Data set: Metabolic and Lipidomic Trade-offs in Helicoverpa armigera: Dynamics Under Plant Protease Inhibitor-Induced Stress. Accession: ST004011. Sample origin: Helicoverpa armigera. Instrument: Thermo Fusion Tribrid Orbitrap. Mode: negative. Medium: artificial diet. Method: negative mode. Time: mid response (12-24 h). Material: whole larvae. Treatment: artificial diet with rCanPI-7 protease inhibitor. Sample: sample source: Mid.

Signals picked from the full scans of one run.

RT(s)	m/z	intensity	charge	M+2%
96	793.2355	1.7e4	-	-
98	269.2126	7.9e4	1	-
98	1191.5870	4.9e4	1	-
98	1138.5483	3.7e4	-	-
98	725.2488	2.4e4	-	-
98	907.4669	2.3e4	-	-
98	447.1440	1.5e4	-	-
98	695.2173	9.7e3	-	-
100	1116.5664	6.8e4	1	18
100	595.3179	5.4e4	-	-
100	544.2683	3.8e4	1	-
100	461.2802	2.1e4	-	-
100	339.2545	2.1e4	-	-
100	423.2761	1.7e4	-	-
100	481.2573	1.7e4	-	-
102	788.5106	5.7e4	1	-
102	562.3419	4.1e4	-	-
102	1092.5431	4.0e4	1	-
102	474.2960	3.2e4	-	-
102	646.2781	2.7e4	-	-
102	1063.5281	2.6e4	1	-
102	900.5757	2.5e4	-	-
102	625.4155	2.4e4	-	-
102	595.2547	2.2e4	-	-
102	488.2979	1.8e4	-	-
102	521.2926	1.8e4	-	-
102	737.4798	1.7e4	-	-
102	586.2919	1.7e4	-	-
102	714.2661	1.6e4	-	-
102	311.1801	1.6e4	-	-
102	579.2865	1.4e4	-	-
102	636.3172	1.3e4	-	-
102	620.2748	1.3e4	-	-
102	461.2551	1.3e4	-	-
102	311.1783	1.3e4	-	-
102	438.2638	1.2e4	-	-
102	808.4237	1.1e4	-	-
102	461.3131	1.1e4	-	-
102	423.1973	1.0e4	-	-
102	639.4493	9.9e3	-	-
103	474.2405	9.3e4	1	-
103	558.2256	8.8e4	1	-
103	1112.6080	7.5e4	1	17
103	1017.5221	7.4e4	1	20
103	502.2949	7.4e4	1	-
103	1059.5692	7.0e4	1	-
103	680.3068	6.0e4	1	-
103	474.2350	5.1e4	-	-
103	786.4408	4.8e4	1	-
103	552.2877	3.7e4	1	28
103	1079.6342	3.4e4	-	-
103	520.2397	2.9e4	-	-
103	832.4464	2.7e4	1	-
103	594.3078	2.6e4	-	-
103	828.4882	2.3e4	-	-
103	574.1885	2.0e4	-	-
103	1085.5096	1.8e4	-	-
103	661.1967	1.8e4	-	-
103	474.2238	1.7e4	-	-
103	283.2646	1.4e4	-	-
103	1195.5450	1.4e4	-	-
103	572.2305	1.3e4	-	-
103	760.2619	1.1e4	-	-
103	618.2365	1.1e4	-	-
103	471.2121	1.1e4	-	-
103	651.3155	1.1e4	-	-
105	520.2464	7.9e4	1	-
105	353.2011	7.3e4	1	-
105	562.3461	3.5e4	-	-
105	520.2997	3.3e4	-	-
105	277.2178	3.3e4	-	-
105	1127.5566	3.0e4	1	-
105	589.2611	2.1e4	-	-
105	692.2744	1.8e4	-	-
105	520.2330	1.7e4	-	-
105	1055.4791	1.4e4	-	-
105	637.4333	1.3e4	-	-
105	559.2413	1.2e4	-	-
105	588.2444	9.4e3	-	-
107	1041.5461	6.3e4	1	19
107	604.2212	6.1e4	1	-
107	971.5167	5.9e4	1	27
107	626.2127	5.3e4	-	-
107	627.4318	4.9e4	1	-
107	880.5488	4.5e4	1	-
107	645.3059	4.5e4	1	-
107	1039.5042	4.3e4	1	17
107	629.3338	4.1e4	-	-
107	378.2504	3.9e4	-	-
107	408.3126	3.4e4	-	-
107	331.2051	3.3e4	-	-
107	315.2647	2.2e4	-	-
107	572.2416	2.0e4	-	-
107	832.5732	1.9e4	-	-
107	474.2269	1.9e4	-	-
107	576.2962	1.8e4	-	-
107	812.5470	1.8e4	-	-
107	439.2843	1.6e4	-	-
107	295.2383	1.6e4	-	-
107	505.2021	1.4e4	-	-
107	1175.4792	1.3e4	-	-
107	673.2127	1.2e4	-	-
107	451.3076	1.2e4	-	-
107	612.2437	1.2e4	-	-
107	858.5133	1.2e4	-	-
107	655.4442	1.1e4	-	-
107	782.2536	1.0e4	-	-
107	650.2963	1.0e4	-	-
107	816.3811	9.2e3	-	-
109	424.2473	6.1e4	1	-
109	383.2422	5.8e4	1	-
109	631.5175	4.4e4	1	-
109	468.2729	2.5e4	-	-
109	400.2710	2.3e4	-	-
109	583.2897	2.1e4	-	-
109	620.1937	2.0e4	-	-
109	580.2889	1.9e4	-	-
109	415.1802	1.4e4	-	-
109	688.1828	1.3e4	-	-
109	609.4387	1.3e4	-	-
109	941.5684	1.2e4	-	-
110	550.3162	8.2e4	1	-
110	588.2569	7.5e4	-	-
110	524.2994	7.2e4	-	-
110	830.5323	6.9e4	1	12
110	462.2637	5.5e4	-	-
110	397.2271	4.7e4	-	-
110	418.2566	3.5e4	-	-
110	441.2535	3.3e4	1	28
110	473.2661	2.8e4	-	-
110	532.2226	2.8e4	-	-
110	405.2645	2.5e4	-	-
110	1107.4914	2.4e4	1	-
110	667.4381	2.2e4	-	-
110	766.2793	2.1e4	1	-
110	671.5238	2.0e4	-	-
110	515.2442	1.8e4	-	-
110	619.1865	1.8e4	-	-
110	872.5787	1.5e4	-	-
110	565.2593	1.4e4	-	-
110	467.3023	1.4e4	-	-
110	983.5473	1.2e4	-	-
110	477.3461	1.2e4	-	-
110	451.2303	1.2e4	-	-
110	517.3063	1.2e4	-	-
110	548.2643	1.1e4	-	-
110	314.9686	1.1e4	-	-
110	415.3186	1.1e4	-	-
112	270.2079	6.2e4	1	-
112	421.2274	3.7e4	1	-
112	453.3229	3.4e4	1	-
112	391.2377	2.5e4	-	-
112	876.5377	2.2e4	1	-
112	356.2586	2.1e4	-	-
112	455.1871	1.9e4	-	-
112	467.2892	1.3e4	-	-
112	1101.4770	1.1e4	-	-
112	418.2898	9.8e3	-	-
114	698.2916	5.2e4	1	-
114	672.2094	3.5e4	-	-
114	575.2611	3.4e4	1	-
114	694.2004	2.8e4	1	-
114	483.3336	2.1e4	-	-
114	355.2738	1.7e4	-	-
114	578.2275	1.6e4	-	-
114	282.2079	1.5e4	-	-
114	500.1846	1.4e4	-	-
114	852.5139	1.4e4	-	-
114	445.2605	1.4e4	-	-
114	830.1754	1.3e4	-	-
114	622.1949	1.2e4	-	-
114	416.3024	1.2e4	-	-
114	533.2889	1.2e4	-	-
114	662.2107	1.1e4	-	-
114	643.2489	1.1e4	-	-
114	590.3112	1.0e4	-	-
114	1028.5506	9.9e3	-	-
114	867.2403	9.6e3	-	-
114	431.2447	9.4e3	-	-
116	423.2483	9.4e4	-	-
116	493.2578	4.7e4	1	-
116	746.2140	4.5e4	1	-
116	491.2351	3.0e4	-	-
116	600.2093	2.3e4	1	-
116	627.2155	1.5e4	-	-
116	808.1849	1.4e4	-	-
116	668.1980	1.3e4	-	-
116	485.2799	1.1e4	-	-
116	283.2282	1.1e4	-	-
117	562.2821	3.8e4	1	-
117	417.2866	3.7e4	-	-
117	740.1971	2.4e4	1	-
117	435.2484	2.0e4	-	-
117	762.1882	1.9e4	-	-
117	407.2574	1.4e4	-	-
117	433.2815	1.3e4	-	-
119	666.0609	6.0e4	1	9
119	405.2419	4.7e4	1	33
119	393.2764	4.5e4	1	-
119	341.2701	3.8e4	-	-
119	437.2914	3.3e4	1	-
119	391.2858	2.8e4	1	-
119	365.1890	2.2e4	-	-
119	501.2787	2.1e4	-	-
119	402.2419	2.0e4	1	-
119	814.2017	1.9e4	1	-
119	742.2786	1.8e4	-	-
119	967.5808	1.2e4	-	-
119	747.3758	1.1e4	-	-
119	1013.5870	9.4e3	-	-
121	271.2282	5.4e4	1	-
121	378.1508	3.9e4	-	-
121	591.4642	3.3e4	1	-
121	621.3055	2.8e4	1	-
121	674.2911	2.8e4	1	-
121	548.3001	2.6e4	1	-
121	499.1908	1.6e4	-	-
121	860.4688	1.3e4	1	-
121	493.1739	1.2e4	-	-
121	788.5462	1.1e4	-	-
121	528.2865	9.9e3	-	-
123	559.3133	8.7e4	1	-
123	394.1458	4.3e4	-	-
123	395.1538	3.6e4	-	-
123	379.1896	1.6e4	-	-
123	546.2845	1.6e4	1	-
123	621.4383	1.5e4	-	-
123	425.1865	1.4e4	-	-
123	613.4460	1.4e4	-	-
123	549.2849	1.2e4	-	-
123	447.1773	1.1e4	-	-
123	361.1673	1.0e4	-	-
123	350.1557	9.9e3	-	-
123	379.2105	9.7e3	-	-
125	431.2031	6.3e4	1	-
125	440.1511	5.1e4	1	-
125	638.3321	3.9e4	1	-
125	639.2772	3.1e4	-	-
125	394.8912	2.1e4	-	-
125	435.3344	2.0e4	-	-
125	515.2902	2.0e4	-	-
125	430.1221	1.9e4	-	-
125	326.9036	1.4e4	-	-
125	707.2654	1.2e4	-	-
125	424.1565	1.2e4	-	-
125	360.1020	1.2e4	-	-
125	567.1783	1.1e4	-	-
125	367.9068	1.0e4	-	-
125	561.1617	1.0e4	-	-
125	341.1092	9.4e3	-	-
126	406.2354	2.8e4	-	-
126	381.2652	2.0e4	-	-
126	416.2923	1.6e4	-	-
126	341.2336	1.4e4	-	-
126	687.3893	1.4e4	1	-
126	723.3817	1.2e4	-	-
126	654.2268	1.1e4	-	-
126	364.2496	1.0e4	-	-
126	462.8797	1.0e4	-	-
128	393.1721	9.4e4	1	-
128	316.9481	4.8e4	-	-
128	449.2639	4.8e4	-	-
128	384.9357	3.9e4	-	-
128	248.9607	3.8e4	-	-
128	378.9188	3.6e4	-	-
128	461.1596	3.5e4	1	-
128	438.1355	3.3e4	-	-
128	452.9232	3.1e4	-	-
128	393.1380	3.0e4	-	-
128	529.1471	2.8e4	-	-
128	529.2814	2.7e4	1	-
128	609.3249	2.4e4	-	-
128	446.9064	2.4e4	-	-
128	517.2515	2.3e4	-	-
128	310.9313	2.2e4	-	-
128	520.9105	2.2e4	-	-
128	422.1408	2.0e4	-	-
128	438.2638	1.9e4	-	-
128	514.8942	1.9e4	-	-
128	242.9438	1.8e4	-	-
128	465.3236	1.8e4	-	-
128	314.2343	1.7e4	-	-
128	588.3320	1.7e4	-	-
128	586.2386	1.7e4	-	-
128	585.2389	1.5e4	-	-
128	400.9097	1.4e4	-	-
128	468.8976	1.3e4	-	-
128	306.9193	1.3e4	-	-
128	260.8740	1.3e4	-	-
128	597.1346	1.2e4	-	-
128	362.9415	1.0e4	-	-
128	536.8848	9.4e3	-	-
128	588.8985	9.3e3	-	-
130	487.2476	1.0e4	-	-
133	814.5633	4.4e4	1	-
133	701.3108	3.4e4	-	-
135	476.2482	8.3e4	1	-
135	694.2915	7.9e4	1	-
135	447.2530	7.2e4	1	-
135	648.2950	7.0e4	1	-
135	844.5200	5.5e4	1	-
135	560.3747	5.3e4	-	-
135	1039.6046	4.6e4	-	-
135	565.2900	4.4e4	-	-
135	578.3116	4.1e4	1	-
135	1065.6091	3.5e4	-	-
135	994.6010	3.0e4	-	-
135	599.3237	2.8e4	-	-
135	993.5990	2.7e4	-	-
135	500.2799	2.7e4	-	-
135	678.3118	2.2e4	1	-
135	900.6121	2.0e4	-	-
135	969.5988	1.9e4	-	-
135	505.2593	1.9e4	-	-
135	477.2473	1.9e4	-	-
135	636.3529	1.8e4	-	-
135	1167.6288	1.8e4	-	-
135	1154.6616	1.6e4	-	-
135	888.6120	1.5e4	-	-
135	621.2022	1.3e4	-	-
135	635.4193	1.3e4	-	-
135	1045.6500	1.3e4	-	-
135	747.3999	1.2e4	-	-
135	1135.6353	1.2e4	-	-
137	1116.6414	6.8e4	1	29
137	858.5657	2.9e4	-	-
137	608.3578	2.5e4	-	-
137	1057.6521	1.5e4	-	-
137	606.3428	1.4e4	-	-
139	564.3757	8.2e4	-	-
139	477.3001	7.2e4	-	-
139	1074.5944	4.4e4	1	-
139	602.3222	4.4e4	-	-
139	631.3498	3.9e4	1	-
139	479.3824	3.8e4	-	-
139	473.2091	3.7e4	-	-
139	802.4732	2.8e4	1	-
139	616.3053	2.5e4	-	-
139	576.2053	2.3e4	-	-
139	710.2640	2.0e4	-	-
139	770.4658	2.0e4	1	-
139	1073.6388	2.0e4	1	-
139	997.5603	1.9e4	1	-
139	649.3251	1.8e4	-	-
139	594.3457	1.8e4	-	-
139	572.3124	1.7e4	-	-
139	1125.5735	1.4e4	1	-
139	590.2606	1.4e4	-	-
139	575.1976	1.4e4	-	-
139	1079.5771	1.3e4	-	-
139	563.3360	1.1e4	-	-
139	951.5516	9.7e3	-	-
139	476.5575	9.7e3	-	-
139	410.3286	9.5e3	-	-
140	564.1936	1.2e4	-	-
142	1041.6211	9.0e4	1	21
142	479.3736	1.5e4	-	-
142	613.3409	1.4e4	-	-
142	525.2924	1.3e4	-	-
142	560.3885	1.2e4	-	-
142	622.2096	1.2e4	-	-
144	975.5501	9.2e4	-	-
144	999.5739	7.6e4	1	17
144	816.5796	2.5e4	1	-
144	846.5657	2.1e4	1	-
144	426.2701	1.7e4	1	-
144	600.3158	1.1e4	-	-
144	484.2768	1.0e4	-	-
144	987.6706	1.0e4	1	-
144	476.3481	1.0e4	-	-
147	519.3207	9.5e4	1	7
147	468.3363	9.2e4	1	-
147	470.2905	9.0e4	1	-
147	1004.6198	5.9e4	1	14
147	962.5729	5.8e4	1	18
147	906.5633	5.7e4	-	-
147	507.2180	4.5e4	1	-
147	567.2735	4.3e4	1	-
147	492.3098	3.3e4	1	-
147	533.3382	2.7e4	1	-
147	543.3299	2.3e4	-	-
147	779.4696	2.1e4	1	-
147	930.5877	2.0e4	1	-
147	476.3306	1.7e4	-	-
147	469.2512	1.6e4	-	-
147	568.3246	1.4e4	-	-
147	564.2648	1.4e4	-	-
147	521.2873	1.3e4	-	-
147	599.3624	1.2e4	1	-
147	777.5788	1.2e4	-	-
147	570.2976	1.1e4	-	-
147	640.3540	1.1e4	-	-
147	984.5542	1.0e4	-	-
147	908.5702	9.7e3	-	-
149	485.3043	5.8e4	1	-
149	564.3681	4.4e4	-	-
149	485.3004	4.4e4	1	-
149	994.6163	3.5e4	-	-
149	407.3137	3.2e4	1	-
149	408.3081	2.8e4	-	-
